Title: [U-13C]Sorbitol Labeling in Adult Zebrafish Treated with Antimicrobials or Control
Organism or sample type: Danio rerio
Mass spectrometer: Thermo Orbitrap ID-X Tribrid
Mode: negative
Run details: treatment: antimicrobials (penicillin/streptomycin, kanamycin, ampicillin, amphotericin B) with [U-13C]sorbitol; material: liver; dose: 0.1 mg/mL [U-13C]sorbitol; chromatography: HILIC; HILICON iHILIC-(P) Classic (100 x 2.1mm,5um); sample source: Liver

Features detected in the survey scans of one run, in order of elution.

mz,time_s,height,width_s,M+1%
82.041,5,6.8e4,2,-
92.026,5,3.4e4,2,-
75.009,5,3.0e4,2,-
125.900,5,5.7e4,2,-
116.935,5,2.6e4,2,-
167.938,5,1.4e4,2,-
147.946,5,9.3e3,4,-
170.950,5,8.2e3,2,-
91.030,5,7.0e3,2,-
295.191,5,6.9e3,16,17
141.021,5,6.9e3,13,-
214.833,5,6.6e3,2,-
149.945,5,5.4e3,6,-
145.052,5,4.0e3,3,-
158.989,5,3.6e3,8,-
140.938,5,3.4e3,2,-
110.940,5,3.0e3,2,-
127.897,6,6.5e3,5,-
212.979,6,5.3e3,10,-
109.942,6,4.6e3,3,-
139.938,6,3.9e3,3,-
123.056,6,3.6e3,6,-
241.217,6,3.0e3,8,-
168.989,7,5.4e3,12,-
96.960,7,4.2e3,9,-
184.938,7,3.9e3,4,-
223.020,7,3.7e3,17,-
194.905,7,5.0e3,41,-
362.970,7,3.0e3,16,-
101.025,7,2.8e3,6,-
265.148,7,2.7e3,7,-
68.996,8,5.9e4,5,-
194.988,8,2.5e3,21,-
127.001,9,4.8e3,18,-
194.907,9,2.6e3,5,-
96.970,10,2.9e4,5,-
125.900,10,1.7e4,8,-
123.980,10,2.8e3,34,-
138.019,10,2.8e3,13,-
120.038,11,2.5e4,8,-
143.108,11,1.5e4,56,-
105.990,11,4.6e3,4,-
112.999,11,4.0e3,3,-
163.985,11,3.5e3,12,-
248.973,11,1.4e4,35,-
118.918,11,5.6e3,8,-
160.935,11,3.7e3,33,-
166.054,11,2.4e3,11,-
68.996,12,5.7e4,3,-
105.989,13,6.2e3,15,-
87.045,13,3.8e3,19,-
88.004,13,2.4e3,8,-
136.892,13,3.6e4,28,-
114.936,13,1.8e4,4,-
117.929,14,4.5e3,35,-
194.907,14,2.7e3,3,-
161.913,14,9.7e3,33,-
146.969,14,5.8e3,24,-
141.020,15,1.2e4,43,-
88.040,15,5.8e3,13,-
122.025,15,2.8e3,69,-
114.019,15,2.6e3,19,-
114.936,16,1.6e4,10,-
151.043,16,4.6e3,23,-
110.025,16,3.0e3,30,-
86.025,16,2.4e3,13,-
116.934,18,5.0e3,25,-
109.041,18,4.5e3,55,-
92.026,18,2.5e3,5,-
124.984,19,2.9e3,11,-
112.999,19,1.1e4,28,-
132.900,20,2.9e3,36,-
158.939,21,7.1e3,29,-
105.989,21,3.7e3,24,-
87.009,21,7.6e3,65,-
121.031,21,4.1e3,10,-
99.006,21,4.0e3,65,-
113.989,21,2.6e3,10,-
162.940,22,3.1e3,18,-
231.945,22,2.8e3,12,-
136.991,22,2.7e3,26,-
143.991,23,9.7e3,64,-
137.892,24,2.8e3,24,-
114.936,24,1.1e4,3,-
124.041,24,2.7e3,11,-
127.015,24,2.5e3,5,-
96.970,25,4.5e4,26,-
143.071,25,3.0e3,43,-
95.025,25,4.8e3,40,-
231.943,25,3.5e3,47,-
87.004,25,2.9e3,24,-
124.984,26,3.6e3,37,-
141.013,26,2.8e3,5,-
116.036,26,2.5e3,9,-
135.895,27,7.5e3,36,-
100.004,27,2.5e3,25,-
114.936,28,1.0e4,3,-
148.970,28,2.9e3,62,-
106.041,28,4.5e3,4,-
85.029,30,3.5e3,12,-
114.936,31,1.0e4,6,-
146.025,31,1.1e4,75,-
173.424,31,3.0e3,26,-
151.043,33,4.5e3,7,-
116.972,33,3.6e3,32,-
87.003,33,3.3e3,17,-
102.056,36,2.9e3,13,-
111.020,36,3.3e3,8,-
119.947,37,9.0e3,41,-
156.991,38,3.0e4,21,-
115.077,39,2.6e3,7,-
110.025,39,2.5e3,11,-
74.025,39,3.2e3,18,-
173.424,41,3.0e3,7,-
146.969,43,5.3e3,34,-
121.944,43,3.2e3,47,-
94.981,45,6.6e4,55,-
102.056,45,4.2e3,43,-
114.936,46,8.9e3,11,-
156.005,46,3.2e3,30,-
180.031,46,2.9e3,4,-
116.929,47,5.4e4,7,-
88.004,47,5.4e3,30,-
116.035,47,2.8e3,16,-
156.998,47,4.6e3,42,-
106.041,47,3.4e3,4,-
109.041,47,3.0e3,7,-
135.045,47,2.7e3,31,-
132.868,48,5.5e3,54,-
118.993,50,2.3e4,25,-
166.054,50,2.8e3,4,-
99.007,50,2.6e3,5,-
151.043,51,5.4e3,13,-
131.035,51,4.0e3,17,-
141.020,52,1.1e4,28,-
112.988,52,7.3e3,25,-
146.969,52,5.8e3,25,-
87.009,52,3.9e3,3,-
155.005,52,2.7e3,5,-
116.929,53,5.0e4,20,-
114.936,54,8.6e3,7,-
146.968,54,6.3e3,53,-
143.021,54,3.8e3,71,-
111.020,54,3.5e3,7,-
136.991,54,2.5e3,22,-
155.006,54,2.5e3,2,-
128.035,56,8.2e3,68,-
116.972,56,4.2e3,28,-
110.025,56,3.0e3,30,-
126.031,56,3.0e3,19,-
101.024,56,9.6e3,63,5
209.949,57,3.0e3,56,-
103.040,58,2.0e4,60,-
151.043,59,5.0e3,11,-
156.005,59,3.0e3,28,-
134.895,59,4.2e4,4,-
156.001,59,7.6e3,52,-
146.969,59,3.9e3,25,-
95.025,59,2.6e3,6,-
73.030,60,5.0e4,68,-
141.020,60,6.8e3,26,-
114.020,61,2.4e3,20,-
112.999,62,1.1e4,33,-
114.936,62,7.6e3,5,-
119.947,62,1.1e4,22,-
121.031,62,4.7e3,43,-
155.005,62,2.4e3,19,-
135.971,63,2.8e3,16,-
134.866,63,3.0e3,11,-
102.056,65,5.1e3,22,-
98.025,65,4.9e3,67,-
116.072,65,9.7e3,63,-
76.970,65,6.3e3,30,-
128.010,67,4.6e3,42,-
150.889,67,2.5e3,28,-
134.895,68,5.3e4,7,-
201.025,68,2.5e3,73,-
114.936,68,8.1e3,13,-
88.040,68,7.2e3,54,-
166.054,68,2.6e3,15,-
156.991,69,3.4e4,19,2
112.052,69,2.3e4,51,-
114.935,69,3.3e3,3,-
116.934,69,2.8e3,16,-
356.171,70,5.8e3,6,22
179.046,70,5.7e3,14,-
413.270,71,1.2e4,4,23
141.020,71,5.5e3,9,-
495.314,71,3.7e3,4,39
191.107,71,3.6e3,12,-
159.066,71,3.4e3,32,-
298.943,71,4.1e4,4,-
489.277,71,1.3e4,5,30
525.325,71,1.1e4,4,32
243.009,71,7.2e3,41,19
507.315,71,5.0e3,4,29
429.265,71,4.0e3,5,-
285.116,71,3.3e3,5,-
541.320,71,3.1e3,5,-
727.528,71,2.6e3,2,-
337.205,72,2.4e4,5,15
381.232,72,1.1e4,5,17
321.210,72,8.1e3,4,-
425.258,72,6.3e3,5,-
279.163,72,5.7e3,4,-
317.139,72,4.8e3,5,23
773.534,72,3.9e3,5,51
307.194,72,3.2e3,5,-
365.237,72,2.5e3,5,-
353.201,73,6.0e4,4,13
397.227,73,2.2e4,5,21
352.213,73,6.6e3,10,38
319.158,73,5.8e3,6,-
271.173,73,4.6e3,5,-
747.519,73,3.5e3,5,58
747.497,73,2.6e4,5,44
383.353,73,1.0e4,4,-
727.551,73,1.0e4,4,59
441.253,73,8.8e3,5,24
543.336,73,6.3e3,4,29
388.177,73,4.0e3,4,-
649.505,73,4.0e3,5,-
323.190,73,2.9e3,3,-
705.486,73,2.5e3,4,-
745.503,73,2.5e3,3,-
719.465,74,4.1e4,4,45
239.067,74,2.4e4,5,-
699.520,74,2.3e4,4,46
651.520,74,2.2e4,4,43
249.149,74,2.0e4,4,14
677.536,74,1.7e4,4,32
703.552,74,1.6e4,3,40
675.520,74,1.6e4,4,44
701.535,74,1.1e4,4,41
679.552,74,1.1e4,4,48
699.497,74,1.0e4,5,39
653.536,74,1.0e4,4,46
723.497,74,8.8e3,4,54
673.505,74,8.2e3,4,47
693.449,74,8.2e3,4,35
355.322,74,7.7e3,4,-
369.337,74,6.9e3,3,-
481.299,74,6.9e3,4,40
725.536,74,6.6e3,5,46
745.481,74,5.3e3,4,52
627.520,74,5.1e3,3,36
723.520,74,5.0e3,6,48
695.466,74,4.8e3,4,48
381.337,74,4.6e3,6,-
141.020,74,4.2e3,6,-
673.481,74,3.5e3,3,60
315.136,74,3.1e3,4,-
697.481,74,2.9e3,4,-
529.462,74,2.7e3,4,-
623.489,74,2.7e3,5,-
625.505,74,2.6e3,4,-
267.123,74,2.5e3,3,-
165.041,74,3.4e4,4,-
239.059,74,3.3e4,6,-
605.408,74,2.4e4,8,-
313.078,74,2.0e4,5,-
671.466,74,9.2e3,5,36
367.358,74,8.5e3,5,28
634.542,74,4.9e3,4,-
294.182,74,4.6e3,3,-
697.505,74,4.0e3,4,46
434.294,74,3.7e3,4,-
469.283,74,3.2e3,4,-
436.252,74,2.7e3,3,-
255.160,75,1.3e4,8,-
388.252,75,1.1e4,5,23
596.526,75,8.5e3,8,38
223.028,75,5.1e3,8,-
390.268,75,4.4e3,5,-
614.536,75,3.7e3,7,-
241.145,75,3.0e3,4,-
390.231,75,2.9e3,2,-
394.206,75,2.7e3,5,-
351.327,75,2.5e3,2,-
386.237,75,2.1e4,5,24
589.414,75,1.8e4,5,29
434.237,75,1.6e4,6,30
353.342,75,4.8e3,4,-
489.394,75,3.8e3,4,-
425.306,75,3.4e3,4,-
241.056,75,3.3e3,4,-
559.330,75,3.0e3,4,-
429.374,75,3.0e3,4,-
149.009,75,2.8e3,3,-
295.122,75,2.6e3,4,-
305.179,76,6.1e4,8,14
362.237,76,3.0e4,4,19
311.295,76,2.6e4,4,24
357.280,76,2.6e4,4,-
337.311,76,2.1e4,4,29
408.221,76,1.9e4,5,28
339.327,76,1.1e4,4,24
365.342,76,1.0e4,5,32
606.412,76,7.7e3,8,-
524.305,76,7.4e3,4,-
125.900,76,6.8e3,6,-
325.311,76,6.7e3,4,-
382.206,76,4.3e3,7,-
240.059,76,4.3e3,6,-
365.268,76,3.7e3,4,-
314.078,76,3.7e3,5,-
384.221,76,3.7e3,3,-
335.295,76,3.6e3,4,-
341.270,76,3.4e3,5,-
497.294,76,3.1e3,6,-
240.070,76,2.4e3,5,-
309.280,76,6.9e4,4,19
417.322,76,4.3e4,6,25
321.243,76,2.6e4,4,19
307.264,76,2.5e4,4,22
305.248,76,1.8e4,4,28
297.279,76,1.5e4,5,30
355.264,76,1.2e4,4,28
331.264,76,1.1e4,3,-
360.221,76,8.6e3,4,-
406.205,76,7.7e3,6,-
351.220,76,7.5e3,4,-
407.248,76,5.8e3,5,-
358.206,76,5.6e3,5,-
379.252,76,5.5e3,3,-
436.279,76,5.1e3,2,-
136.991,76,4.9e3,6,-
383.208,76,4.1e3,7,-
114.937,76,4.1e3,3,-
409.235,76,3.8e3,3,-
377.236,76,3.7e3,3,-
285.134,76,3.5e3,14,-
471.369,76,3.5e3,5,-
134.865,76,3.4e3,8,-
363.210,76,2.9e3,3,-
81.809,76,2.7e3,4,-
410.237,76,2.6e3,5,-
69.808,76,2.4e3,5,-
396.348,77,6.5e4,6,27
461.291,77,4.4e4,5,36
415.306,77,4.4e4,5,-
242.176,77,1.6e4,4,-
437.290,77,1.4e4,5,37
171.102,77,1.3e4,5,-
380.190,77,1.2e4,5,-
435.275,77,1.1e4,5,-
315.232,77,9.3e3,4,-
387.275,77,7.6e3,6,-
187.097,77,7.3e3,6,-
295.264,77,6.6e3,4,-
443.338,77,5.6e3,6,-
356.190,77,5.5e3,4,-
375.221,77,5.3e3,2,-
99.020,77,4.7e3,3,-
101.025,77,4.7e3,11,-
344.190,77,4.7e3,5,-
337.236,77,4.0e3,4,-
117.997,77,3.9e3,3,-
333.193,77,3.5e3,8,-
423.221,77,3.4e3,3,-
70.817,77,3.3e3,5,-
377.200,77,3.1e3,4,-
70.313,77,2.6e3,3,-
269.248,77,6.9e4,4,15
413.291,77,5.9e4,5,28
267.233,77,2.1e4,5,-
257.139,77,1.8e4,4,-
367.212,77,1.8e4,6,33
499.310,77,1.3e4,5,-
358.283,77,5.3e3,5,-
445.369,77,5.0e3,8,41
265.217,77,4.7e3,5,-
343.285,77,4.5e3,4,-
335.259,77,4.4e3,3,-
69.809,77,3.7e3,4,-
206.163,77,3.4e3,4,-
432.222,77,3.2e3,4,-
191.067,77,3.0e3,4,-
161.045,77,2.6e3,14,-
70.312,77,2.5e3,3,-
315.254,78,9.7e3,5,21
463.306,78,5.2e3,5,-
147.030,78,3.8e3,5,-
401.291,78,3.2e3,3,-
102.056,78,2.7e3,7,-
70.816,78,2.4e3,5,-
332.190,78,1.9e4,5,-
297.243,78,1.5e4,6,26
275.201,78,1.4e4,4,24
412.343,78,1.3e4,6,-
416.310,78,1.1e4,4,-
233.154,78,1.0e4,10,-
343.228,78,7.5e3,3,-
410.327,78,6.7e3,4,-
249.185,78,6.1e3,5,-
355.177,78,5.6e3,4,-
445.353,78,5.4e3,5,-
295.155,78,5.1e3,9,-
337.187,78,5.0e3,6,-
313.202,78,5.0e3,7,-
